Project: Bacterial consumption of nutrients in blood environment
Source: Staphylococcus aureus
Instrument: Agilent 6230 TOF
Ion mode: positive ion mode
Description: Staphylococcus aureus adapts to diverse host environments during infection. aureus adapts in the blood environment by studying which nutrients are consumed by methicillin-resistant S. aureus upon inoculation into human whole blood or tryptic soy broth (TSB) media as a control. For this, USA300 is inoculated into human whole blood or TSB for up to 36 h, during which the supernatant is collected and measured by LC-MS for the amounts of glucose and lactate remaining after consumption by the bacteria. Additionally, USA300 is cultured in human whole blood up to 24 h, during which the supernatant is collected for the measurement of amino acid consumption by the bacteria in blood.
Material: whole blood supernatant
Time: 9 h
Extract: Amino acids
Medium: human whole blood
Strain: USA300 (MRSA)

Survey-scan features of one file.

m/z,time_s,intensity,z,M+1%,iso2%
743.454,65,6.1e4,1,51,-
281.170,65,5.6e4,-,-,-
376.265,66,1.9e6,-,-,-
422.307,66,1.6e6,1,29,5
436.322,66,9.0e5,1,29,-
773.496,66,8.8e5,1,48,-
394.292,66,5.1e5,1,17,-
421.325,66,1.1e5,-,-,-
789.473,66,1.0e5,1,45,-
408.294,66,8.7e4,-,-,-
283.277,66,6.0e4,-,-,-
249.116,66,5.1e4,-,-,-
398.246,67,2.7e6,1,27,-
369.356,67,3.7e5,1,30,5
282.282,67,2.9e5,-,-,-
139.112,67,1.9e5,-,-,-
449.356,67,1.4e5,-,-,-
267.180,67,1.3e5,-,-,-
768.540,67,1.0e5,1,49,-
280.264,67,8.7e4,-,-,-
199.180,67,7.7e4,-,-,-
197.156,67,7.0e4,-,-,-
264.095,67,5.9e4,-,-,-
497.350,67,5.1e4,-,-,-
351.221,67,4.3e4,-,-,-
310.313,67,4.1e4,-,-,-
217.184,67,4.1e4,-,-,-
505.416,68,2.9e6,1,34,6
338.346,68,7.4e5,1,25,-
228.199,68,1.1e5,-,-,-
387.187,68,8.7e4,1,30,-
336.328,68,6.0e4,1,27,-
179.101,68,4.8e4,-,-,-
353.230,69,3.0e5,1,22,-
404.211,69,2.9e5,1,28,-
409.177,69,1.8e5,-,-,-
584.266,69,1.6e5,-,-,-
425.143,69,1.3e5,-,-,-
208.102,69,5.0e4,-,-,-
307.252,69,4.6e4,-,-,-
355.282,69,4.1e4,-,-,-
286.148,70,3.3e5,-,-,-
450.326,70,2.4e5,1,30,-
593.337,70,1.7e5,1,41,-
317.139,70,1.7e5,1,18,-
432.312,70,9.4e4,1,32,-
516.335,70,9.1e4,-,-,-
357.281,70,7.2e4,-,-,-
260.042,70,5.6e4,-,-,-
202.146,70,5.1e4,-,-,-
595.353,71,1.5e5,1,40,-
339.122,71,1.3e5,-,-,-
371.147,71,1.1e5,-,-,-
371.243,71,8.0e4,1,25,-
415.300,71,6.3e4,-,-,-
471.109,72,1.1e5,-,-,-
180.100,72,9.7e4,-,-,-
415.047,72,8.3e4,1,21,63
473.108,72,6.6e4,1,25,-
100.077,73,2.0e6,-,-,-
119.107,73,1.5e6,-,-,-
102.092,73,8.1e5,1,7,2
105.090,73,8.0e5,-,-,-
122.094,73,7.4e5,-,-,-
88.076,73,6.4e5,-,-,-
295.291,73,4.2e5,1,18,37
516.248,73,2.6e5,1,42,9
143.119,73,2.3e5,1,10,-
160.134,73,2.3e5,-,-,-
148.130,73,8.7e4,-,-,-
178.125,73,8.7e4,-,-,-
271.192,73,8.7e4,-,-,-
107.106,73,8.2e4,-,-,-
83.061,73,7.8e4,-,-,-
287.227,73,5.3e4,-,-,-
57.070,73,4.5e4,-,-,-
177.149,73,4.2e4,-,-,-
792.606,74,2.3e5,1,55,16
109.101,74,6.1e4,-,-,-
113.096,74,6.0e4,-,-,-
186.061,74,5.7e4,-,-,-
174.117,75,8.1e4,-,-,-
127.112,75,7.0e4,-,-,-
173.087,75,5.7e4,-,-,-
680.481,75,4.1e4,1,46,-
440.134,76,2.5e5,1,20,-
152.072,76,1.7e5,-,-,-
183.084,76,1.7e5,-,-,-
456.108,76,1.1e5,1,19,-
145.123,76,1.0e5,-,-,-
418.156,76,9.8e4,-,-,-
399.130,76,5.1e4,-,-,-
123.096,77,6.4e4,-,-,-
175.112,77,4.4e4,-,-,-
287.105,78,3.8e5,1,16,-
303.079,78,1.9e5,1,16,10
265.122,78,1.8e5,-,-,-
394.274,78,7.8e4,-,-,-
328.131,78,5.8e4,-,-,-
111.117,79,6.9e5,1,9,-
